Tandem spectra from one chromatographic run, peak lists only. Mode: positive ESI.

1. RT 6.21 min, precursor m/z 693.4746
mass/charge	relative abundance
107.968	20
145.126	17
149.019	20
161.059	12
235.061	16
240.848	13
241.064	22
253.074	15
267.100	18
270.180	13
283.827	16
300.952	17
301.146	16
329.813	13
343.197	17
349.189	15
363.185	16
365.195	15
370.133	14
386.215	13
406.891	14
414.284	18
417.239	18
434.124	13
435.527	17
440.263	20
445.868	15
488.738	20
531.507	18
533.322	13
574.438	15
575.273	15
622.418	23
691.338	13
691.423	13
693.474	100

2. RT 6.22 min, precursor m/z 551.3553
mass/charge	relative abundance
92.041	3
111.039	7
112.047	4
127.035	3
140.081	4
147.079	3
155.062	8
156.075	4
169.855	3
171.062	3
184.104	3
185.074	3
186.084	4
188.066	3
190.079	3
199.092	9
205.794	3
210.885	3
215.081	4
219.083	3
271.151	3
286.941	3
287.143	4
303.147	3
331.160	3
375.953	3
425.216	4
465.238	11
466.248	4
474.272	3
476.216	3
479.248	3
490.173	3
535.350	3
538.699	3
551.352	100

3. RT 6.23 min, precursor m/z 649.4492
mass/charge	relative abundance
106.068	9
155.064	9
176.115	9
230.091	10
230.119	4
236.017	8
251.115	7
277.217	6
303.911	9
319.178	6
360.890	6
363.200	5
410.992	6
424.322	10
439.987	3
464.828	6
472.194	4
482.238	10
503.237	5
518.845	5
533.068	5
534.315	7
538.810	10
543.008	5
556.181	6
562.404	8
571.199	9
590.908	12
597.696	9
599.941	5
629.220	3
633.431	11
646.396	7
649.448	100

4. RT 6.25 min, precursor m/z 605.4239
mass/charge	relative abundance
117.090	6
158.962	4
171.982	4
173.127	4
206.089	6
211.088	5
263.156	4
265.710	3
268.961	4
269.265	4
300.207	3
303.845	4
315.190	8
323.245	4
345.994	6
374.019	5
374.196	4
375.267	4
376.873	4
390.841	4
391.348	4
411.861	6
437.223	9
443.141	3
446.802	5
462.817	4
480.945	5
486.286	4
488.320	4
490.050	4
498.111	4
555.234	4
561.135	4
599.011	4
602.206	4
605.424	100

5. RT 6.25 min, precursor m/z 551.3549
mass/charge	relative abundance
127.033	12
142.063	8
154.992	9
155.071	14
178.008	7
218.073	10
219.100	9
243.115	8
244.722	9
258.159	7
258.956	8
259.905	7
278.132	7
282.893	7
285.083	8
289.005	8
297.265	8
300.883	8
301.125	8
303.197	8
304.140	8
314.936	8
315.179	10
345.055	12
353.192	7
354.354	8
416.905	9
425.221	7
457.812	8
465.244	16
485.557	8
511.446	7
511.955	7
515.107	8
524.063	7
551.357	100

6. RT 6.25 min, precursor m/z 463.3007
mass/charge	relative abundance
76.032	4
108.089	5
111.041	4
129.995	3
136.078	4
155.071	3
156.067	5
185.118	5
186.081	5
186.915	4
188.062	5
199.058	2
199.090	8
215.083	4
224.069	5
247.084	4
259.049	4
272.889	3
276.085	4
316.191	2
326.200	3
337.166	4
338.044	2
344.142	3
374.400	3
376.050	3
376.270	3
377.200	4
378.199	3
381.283	3
391.207	5
398.675	4
439.361	4
446.840	4
454.428	5
463.302	100

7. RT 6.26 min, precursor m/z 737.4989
mass/charge	relative abundance
88.032	9
171.061	7
171.093	8
184.053	8
184.885	8
250.176	10
253.305	9
263.195	8
280.908	11
306.899	7
321.855	9
335.892	6
356.179	8
359.934	7
364.982	9
383.119	12
393.035	10
420.187	6
428.144	9
443.174	7
491.214	9
520.116	9
528.126	9
528.813	9
533.234	9
572.803	7
578.726	10
587.319	8
595.688	9
597.239	8
606.350	11
613.167	8
613.951	7
695.858	7
735.447	9
737.501	100

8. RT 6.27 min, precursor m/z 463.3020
mass/charge	relative abundance
111.042	8
127.039	15
156.073	6
157.081	5
171.065	5
176.080	7
187.070	6
188.068	6
199.087	6
209.230	5
216.141	5
226.079	6
242.758	5
249.126	7
272.206	5
289.157	6
292.940	5
307.367	4
308.016	5
331.163	6
336.147	5
337.148	5
338.164	6
353.162	5
361.333	7
366.341	6
377.189	7
378.168	5
385.294	6
386.188	5
410.775	5
415.286	6
427.424	8
434.203	5
441.333	5
463.301	100

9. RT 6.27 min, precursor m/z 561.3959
mass/charge	relative abundance
155.081	5
187.149	6
200.124	6
206.984	6
238.952	5
247.100	4
251.166	6
261.113	3
266.139	5
279.136	4
294.807	5
295.963	5
305.249	6
306.063	6
309.062	4
314.357	4
315.198	5
316.889	4
325.084	4
336.169	6
347.882	3
348.732	4
358.162	4
369.077	4
372.911	6
393.198	9
400.947	6
411.179	4
443.145	6
450.745	4
472.303	6
473.285	5
508.780	3
510.249	4
511.320	3
561.396	100

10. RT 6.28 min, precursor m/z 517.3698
mass/charge	relative abundance
121.085	3
145.044	2
158.962	2
162.160	3
163.023	2
171.205	3
196.028	2
209.195	2
223.257	2
265.230	2
287.171	2
292.225	2
292.971	3
295.237	2
307.727	2
309.209	3
312.177	3
316.918	2
327.943	3
329.936	2
333.841	3
353.098	3
366.166	4
385.273	3
407.261	2
410.199	2
444.659	4
448.672	2
458.775	2
470.751	3
495.511	2
496.287	2
511.298	3
515.293	3
515.799	2
517.370	100

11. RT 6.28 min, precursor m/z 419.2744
mass/charge	relative abundance
105.084	13
110.892	13
127.032	11
131.043	11
132.985	11
142.094	11
149.022	10
155.066	8
171.061	15
179.000	11
187.024	8
191.085	9
198.937	9
199.092	11
208.864	9
219.068	13
222.888	8
241.723	10
254.933	16
261.065	8
270.082	12
291.124	9
293.134	22
303.059	11
324.833	14
331.166	9
342.269	11
344.009	10
349.086	8
367.153	11
367.182	11
370.662	8
375.456	9
377.174	10
404.238	8
419.275	100

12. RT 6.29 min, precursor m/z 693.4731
mass/charge	relative abundance
77.044	5
173.077	6
226.954	7
234.125	6
238.128	5
262.895	5
285.171	5
285.954	7
310.228	5
356.841	7
361.999	8
367.801	8
371.180	6
399.844	4
405.203	6
405.295	5
413.276	6
414.244	5
431.160	5
437.195	7
442.672	4
453.068	6
468.969	10
473.753	6
484.138	9
532.118	8
558.108	7
586.379	8
591.896	5
593.704	5
597.843	5
636.034	5
660.454	17
676.298	5
691.471	5
693.477	100

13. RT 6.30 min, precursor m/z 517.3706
mass/charge	relative abundance
93.897	5
147.113	4
148.956	4
149.058	5
174.013	5
261.036	5
279.056	5
297.825	3
301.138	3
307.259	4
321.184	4
321.833	4
324.273	3
330.322	3
335.297	4
338.948	4
341.779	3
346.268	5
350.354	5
368.882	5
375.957	6
388.032	4
389.142	5
399.716	4
412.172	4
412.410	3
417.137	5
423.191	4
429.331	5
437.153	4
447.096	4
467.866	4
505.186	3
515.285	4
515.794	5
517.369	100

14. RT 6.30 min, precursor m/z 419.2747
mass/charge	relative abundance
145.049	10
149.026	11
159.118	9
163.003	12
178.000	12
181.083	9
185.091	9
199.097	11
200.098	8
215.170	8
219.068	10
221.047	11
246.818	8
279.049	9
283.844	11
290.122	13
293.128	8
300.803	12
303.291	3
303.939	4
314.195	14
318.020	11
320.146	9
332.889	3
333.147	10
342.018	10
349.171	9
354.869	7
364.446	6
366.158	4
375.865	10
380.214	6
382.064	6
394.196	9
399.128	12
419.276	100

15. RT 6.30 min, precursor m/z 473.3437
mass/charge	relative abundance
98.977	8
145.145	8
178.998	5
186.081	4
233.197	6
235.064	4
249.154	6
257.220	6
269.873	7
275.880	6
296.833	7
303.856	8
315.187	5
316.011	5
318.137	10
328.841	9
330.156	7
331.144	6
333.815	6
350.817	7
359.176	6
361.302	5
361.329	6
391.478	5
405.159	7
426.794	6
433.017	5
434.128	6
439.415	5
441.378	8
443.011	5
443.229	6
458.255	4
459.752	7
470.332	6
473.345	100

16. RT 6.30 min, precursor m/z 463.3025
mass/charge	relative abundance
88.963	21
118.042	18
124.079	24
125.911	14
127.039	25
130.890	18
169.099	16
180.939	16
185.980	22
186.084	24
186.920	18
199.032	12
201.051	28
220.094	11
226.120	14
227.998	21
233.136	4
245.891	17
256.882	18
263.088	17
265.259	10
287.059	14
295.138	17
303.110	11
305.203	18
305.986	21
309.264	16
319.879	24
321.869	13
385.292	15
391.206	15
404.250	16
463.299	100

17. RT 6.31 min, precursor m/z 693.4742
mass/charge	relative abundance
158.963	21
165.096	19
226.947	21
261.966	21
278.165	12
288.917	20
289.096	12
290.713	9
305.245	11
331.224	22
345.846	11
351.104	20
365.164	16
371.156	16
376.208	17
377.984	2
445.393	14
469.555	4
470.863	10
472.744	11
487.876	12
505.382	12
515.324	13
516.210	16
561.201	10
583.115	15
592.229	22
595.610	16
598.524	13
619.388	15
633.326	12
648.376	16
691.517	10
693.480	100

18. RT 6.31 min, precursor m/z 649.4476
mass/charge	relative abundance
80.899	7
191.049	6
301.142	7
305.245	6
308.939	5
310.877	5
327.946	6
335.016	7
336.833	5
338.106	5
344.197	5
353.203	5
353.263	7
367.065	6
367.881	6
375.241	6
375.845	7
431.247	7
458.408	6
459.948	7
468.503	5
471.723	10
501.863	9
507.124	6
520.765	7
521.656	5
533.064	5
564.355	5
565.315	7
572.775	6
586.836	6
603.652	7
613.295	5
616.182	9
636.827	6
649.449	100

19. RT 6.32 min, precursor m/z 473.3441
mass/charge	relative abundance
59.990	4
105.066	4
107.085	5
114.982	4
121.100	4
134.996	8
145.102	5
158.105	4
177.112	4
181.000	5
183.912	4
199.080	4
277.107	4
277.817	5
279.322	4
286.880	5
295.162	4
305.151	10
310.007	4
313.218	6
319.114	5
326.851	4
355.117	4
362.154	4
371.662	4
380.152	4
382.181	6
387.142	5
390.113	6
391.159	4
404.858	4
419.999	5
420.350	4
470.345	5
470.668	4
473.344	100

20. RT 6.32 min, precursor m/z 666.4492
mass/charge	relative abundance
155.002	8
280.194	9
293.141	9
301.145	7
307.098	6
307.140	7
327.197	10
331.198	9
331.231	8
338.779	6
361.949	6
364.199	9
375.232	6
379.791	10
405.162	7
439.181	14
442.428	8
460.845	7
472.713	7
495.259	9
502.804	9
533.533	9
534.301	6
544.977	6
545.795	7
546.404	10
548.481	6
554.703	8
566.883	12
567.423	7
606.424	29
607.430	20
608.440	7
663.429	7
664.434	6
666.444	100

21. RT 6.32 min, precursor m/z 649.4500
mass/charge	relative abundance
133.980	10
207.096	16
220.934	14
233.096	16
244.034	10
251.071	14
288.001	14
309.173	12
311.923	18
325.270	9
326.161	11
345.228	12
346.187	13
352.276	12
352.866	10
354.135	12
362.222	13
371.306	12
375.861	11
384.277	12
403.230	11
437.219	13
443.497	16
447.008	13
447.311	12
448.903	18
452.813	9
489.816	12
505.745	9
521.219	14
538.861	9
567.703	10
571.099	11
626.392	12
643.151	9
649.449	100

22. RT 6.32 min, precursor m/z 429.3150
mass/charge	relative abundance
113.065	9
136.125	10
138.979	9
140.146	8
149.133	8
158.967	6
166.999	6
176.910	9
197.111	6
202.099	7
226.953	7
227.160	4
228.988	5
239.934	7
240.138	2
244.827	8
281.174	8
282.183	5
296.058	4
299.235	6
312.292	8
320.114	8
324.309	8
329.841	9
332.217	5
334.219	6
335.880	6
349.237	4
369.127	5
384.183	5
413.417	5
424.757	2
427.275	4
429.314	100

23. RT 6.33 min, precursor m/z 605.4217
mass/charge	relative abundance
52.896	6
158.115	6
169.112	8
188.923	6
213.934	9
224.146	6
249.050	6
265.133	6
266.155	5
269.023	8
269.114	5
302.951	5
312.289	6
316.322	5
343.883	7
347.937	6
352.806	7
371.087	5
373.834	5
377.232	6
381.943	8
388.138	5
415.881	6
419.192	6
459.099	6
460.998	5
473.189	6
487.168	5
504.331	7
519.857	6
545.191	6
554.310	5
563.797	6
587.762	7
603.726	8
605.419	100

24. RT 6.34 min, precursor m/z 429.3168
mass/charge	relative abundance
95.083	4
107.083	6
121.098	5
123.117	8
145.047	7
147.188	6
158.922	6
159.075	9
164.153	6
180.136	6
186.091	5
202.105	6
204.102	6
230.920	4
231.068	6
233.841	5
248.303	5
254.882	5
259.919	6
284.868	6
310.168	5
311.129	4
311.301	6
313.095	5
321.209	5
324.205	6
332.148	5
333.212	5
340.206	5
341.231	5
358.098	6
358.335	5
367.293	7
367.893	4
369.345	4
429.317	100

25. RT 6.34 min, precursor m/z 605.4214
mass/charge	relative abundance
110.099	5
114.904	7
139.887	8
164.110	5
219.177	7
226.944	5
233.181	6
285.026	6
298.901	6
320.360	6
328.242	6
329.173	7
331.231	5
332.224	6
337.122	5
363.117	5
387.142	5
388.150	7
388.809	9
397.082	5
420.167	7
421.008	6
426.087	5
428.869	7
429.933	6
433.444	6
442.822	5
453.542	7
454.110	6
461.845	6
472.817	5
480.020	5
494.953	5
563.339	7
564.076	6
605.419	100

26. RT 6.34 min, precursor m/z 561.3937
mass/charge	relative abundance
76.037	5
134.100	7
160.073	6
161.130	9
211.956	4
226.153	6
237.067	6
250.188	6
259.084	7
261.084	7
271.891	8
276.862	8
281.846	5
282.899	5
292.701	6
296.912	8
301.138	4
303.877	7
325.874	9
354.337	6
365.130	7
395.775	6
403.126	5
408.897	6
437.519	6
446.057	6
478.682	5
503.201	6
503.849	4
527.312	4
541.053	7
557.393	6
559.029	4
559.284	8
559.533	5
561.397	100

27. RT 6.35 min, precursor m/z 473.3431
mass/charge	relative abundance
122.098	7
127.005	24
142.044	15
147.113	16
158.959	22
171.147	8
183.114	16
201.859	13
204.785	16
277.094	21
281.121	23
305.214	17
311.294	17
346.176	13
373.307	25
381.329	23
473.343	100

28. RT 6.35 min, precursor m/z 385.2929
mass/charge	relative abundance
116.108	10
119.069	5
124.901	10
130.067	15
135.114	16
136.929	11
157.053	10
202.997	9
203.914	10
212.919	12
241.172	10
266.896	10
275.090	9
307.196	9
311.306	12
317.226	16
340.210	7
342.202	7
347.213	7
368.339	11
383.220	14
385.289	100

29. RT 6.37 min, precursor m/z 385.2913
mass/charge	relative abundance
71.996	15
102.088	21
112.907	16
114.092	23
115.851	21
116.108	19
122.953	19
144.994	15
148.891	19
152.935	19
177.165	14
184.847	11
184.880	15
209.002	12
217.099	14
223.010	19
241.132	17
243.798	15
246.187	19
256.149	18
267.162	14
271.110	15
279.891	20
282.120	17
286.847	15
296.148	11
297.962	12
303.176	23
317.176	11
317.666	14
321.212	15
329.032	17
341.228	13
368.355	19
382.403	14
385.287	100

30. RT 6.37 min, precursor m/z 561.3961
mass/charge	relative abundance
145.020	4
145.099	5
209.100	8
237.910	6
251.175	4
253.147	4
255.175	3
259.091	3
264.887	5
290.279	5
293.172	6
294.181	4
296.799	7
308.862	8
339.113	6
351.093	4
352.145	5
359.768	10
361.261	5
387.386	5
407.928	5
435.324	6
445.335	5
446.398	3
454.980	9
475.878	3
478.330	5
499.916	5
517.111	8
519.612	5
521.374	6
526.331	10
527.048	4
559.350	7
559.510	4
561.395	100

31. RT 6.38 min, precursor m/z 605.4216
mass/charge	relative abundance
175.141	25
189.120	23
202.884	26
218.874	18
227.124	18
229.006	22
236.182	21
244.084	21
270.259	20
275.232	22
278.195	25
292.177	15
298.165	23
314.830	24
334.915	23
343.146	29
351.279	18
356.217	30
362.086	29
368.840	19
377.186	20
380.980	26
425.656	18
461.042	21
482.789	16
491.046	27
496.899	18
504.144	26
524.114	29
527.418	19
539.310	21
584.337	18
586.682	29
603.464	18
603.663	19
605.420	100

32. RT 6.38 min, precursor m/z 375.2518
mass/charge	relative abundance
99.046	68
110.005	57
123.113	59
127.848	71
133.106	82
134.096	98
134.947	77
142.080	84
143.078	50
170.097	70
174.074	80
174.123	80
176.154	98
184.880	79
195.034	79
195.062	84
203.133	89
207.024	50
220.975	70
230.116	70
235.024	73
236.041	52
236.109	66
253.065	62
272.081	100
281.933	55
285.174	48
293.059	59
300.079	84
302.086	59
305.151	73
311.281	75
312.293	46
318.166	66
353.222	45
368.353	64

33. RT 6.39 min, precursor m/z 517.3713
mass/charge	relative abundance
102.092	8
127.003	4
144.013	6
169.920	3
173.132	8
185.890	4
187.089	6
214.138	5
223.024	7
261.071	4
270.818	5
284.196	4
287.130	6
300.024	6
310.014	3
323.993	4
343.212	4
357.228	6
370.350	4
370.390	5
383.793	5
390.101	4
408.133	8
409.275	4
410.964	5
434.680	4
439.148	7
440.196	4
442.161	4
449.300	6
457.714	4
457.935	7
463.232	5
476.186	5
478.312	4
517.368	100

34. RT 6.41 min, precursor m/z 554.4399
mass/charge	relative abundance
67.090	10
95.085	7
96.960	7
101.023	8
102.091	25
112.142	10
113.059	11
115.038	15
123.115	26
124.123	9
128.104	7
166.153	7
172.794	8
229.922	8
231.907	9
260.155	8
261.753	9
265.026	10
283.262	81
284.265	24
285.268	9
294.147	11
301.297	8
339.230	8
340.315	100
341.322	42
342.324	8
352.956	8
363.993	8
366.332	23
368.335	8
369.203	7
388.812	7
398.785	8
502.067	9
552.287	11

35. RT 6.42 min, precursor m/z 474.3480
mass/charge	relative abundance
84.063	22
102.088	22
121.065	22
143.965	20
171.017	19
213.753	19
216.102	19
235.027	21
256.882	19
266.730	25
275.057	23
277.190	19
277.213	22
285.954	17
299.886	17
313.306	23
314.309	28
349.148	19
350.038	20
351.130	22
352.713	30
357.239	27
365.175	18
365.837	20
367.041	23
370.363	19
385.175	21
388.730	19
428.065	23
439.432	19
454.373	29
457.803	26
465.424	25
466.094	18
472.188	21
474.352	100

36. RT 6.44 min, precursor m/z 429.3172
mass/charge	relative abundance
111.045	5
119.974	4
123.075	5
123.112	5
133.067	5
147.111	7
175.938	4
182.062	4
198.132	4
202.099	4
214.126	4
215.822	4
223.123	4
227.145	6
229.178	5
230.028	5
239.892	3
243.282	3
247.914	7
253.775	5
267.189	4
291.321	5
294.164	3
294.878	4
295.035	4
314.717	5
314.898	5
324.976	5
343.223	6
359.248	4
368.344	6
393.079	5
407.394	3
412.350	4
427.325	4
429.317	100

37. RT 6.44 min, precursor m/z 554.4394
mass/charge	relative abundance
71.075	20
102.089	55
103.096	28
115.038	24
117.962	20
123.111	33
144.927	26
149.155	18
150.066	27
151.143	25
173.082	23
191.055	19
195.029	28
197.114	21
218.868	16
249.075	18
254.114	21
283.261	99
284.261	38
299.307	16
300.293	17
306.021	26
321.248	32
335.666	28
340.317	100
341.321	46
381.151	17
423.171	25
424.007	18
433.925	21
453.928	22
463.725	22
468.151	17
472.186	17
520.334	20
551.348	18

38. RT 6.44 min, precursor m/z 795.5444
mass/charge	relative abundance
129.984	10
168.068	13
220.171	14
231.080	10
270.308	13
300.897	14
349.171	23
381.819	9
383.802	13
404.819	8
437.157	8
457.987	11
461.302	10
470.950	8
471.194	18
472.428	10
477.264	8
488.263	12
513.753	9
518.964	13
519.095	8
526.262	13
538.677	8
569.151	11
609.290	11
647.956	9
657.414	12
663.476	9
682.529	10
713.431	10
714.942	9
724.050	13
748.145	9
793.347	9
793.532	10
795.543	100

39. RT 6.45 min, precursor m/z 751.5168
mass/charge	relative abundance
123.115	7
184.161	5
191.058	4
259.165	4
259.941	5
262.040	6
288.991	6
289.892	6
294.885	7
323.002	6
341.165	6
345.188	6
354.098	5
368.760	7
369.345	6
389.921	6
405.824	5
443.284	5
447.168	6
507.685	5
527.121	6
528.717	7
540.656	6
541.721	6
542.128	5
563.618	6
632.745	6
653.338	8
688.736	7
691.408	5
709.372	9
710.400	8
711.387	5
730.013	5
743.622	5
751.516	100

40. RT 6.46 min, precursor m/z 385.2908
mass/charge	relative abundance
82.998	16
91.883	12
107.085	15
115.021	22
117.107	22
123.115	12
147.087	16
179.102	24
184.869	14
186.091	12
187.144	20
189.044	11
202.102	21
220.765	7
241.170	12
245.120	18
247.041	16
270.144	14
271.130	22
271.884	26
282.016	16
285.211	22
287.265	17
293.073	5
293.136	28
296.199	17
300.189	11
361.238	9
377.278	18
379.788	5
381.255	5
385.291	100

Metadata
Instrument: maXis
Sample: run type: standard; extract: methanol; dose: 10 µM
Title: NIH Pharmacologically Active Library
